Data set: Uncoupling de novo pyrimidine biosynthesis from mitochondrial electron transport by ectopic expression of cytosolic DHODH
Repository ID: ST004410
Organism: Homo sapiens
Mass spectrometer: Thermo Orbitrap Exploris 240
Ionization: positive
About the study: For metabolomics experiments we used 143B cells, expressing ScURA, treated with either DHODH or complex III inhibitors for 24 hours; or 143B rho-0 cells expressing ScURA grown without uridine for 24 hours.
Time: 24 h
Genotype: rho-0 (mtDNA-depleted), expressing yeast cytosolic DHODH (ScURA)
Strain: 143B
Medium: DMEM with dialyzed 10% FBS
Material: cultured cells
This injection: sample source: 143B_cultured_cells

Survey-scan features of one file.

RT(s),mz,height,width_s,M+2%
173,269.248,6.9e4,11,-
173,293.113,6.4e4,9,-
174,304.312,9.6e4,12,-
174,132.066,9.2e4,15,-
175,220.126,4.4e5,16,-
175,302.196,7.3e4,15,-
176,180.102,9.4e5,12,-
176,196.097,8.6e4,21,-
176,348.326,6.7e4,24,-
176,210.197,6.5e4,53,-
177,182.056,6.7e4,11,-
178,329.168,1.0e5,19,-
178,663.454,6.4e4,38,-
179,242.284,1.4e5,37,-
179,165.076,1.1e5,14,-
179,182.102,1.0e5,12,-
179,119.070,7.1e4,26,-
179,363.192,6.7e4,19,-
180,205.118,8.3e4,25,-
182,185.092,2.8e5,17,-
183,268.104,5.6e5,12,-
183,240.144,1.0e5,12,-
183,128.954,8.6e4,36,-
184,236.051,1.1e5,11,-
185,178.107,1.7e5,24,-
185,192.087,6.3e4,12,-
186,286.165,1.3e5,18,-
186,295.150,7.6e4,11,-
186,226.071,6.6e4,11,-
188,353.117,2.3e5,17,-
188,156.066,1.5e5,14,-
189,208.133,2.9e5,22,-
189,174.076,1.3e5,15,-
190,290.135,6.7e4,16,-
192,314.092,8.8e4,14,-
194,127.050,3.6e5,14,-
194,221.113,1.4e5,22,-
195,96.045,1.7e5,10,-
196,136.062,2.4e5,14,-
196,269.125,6.8e4,17,-
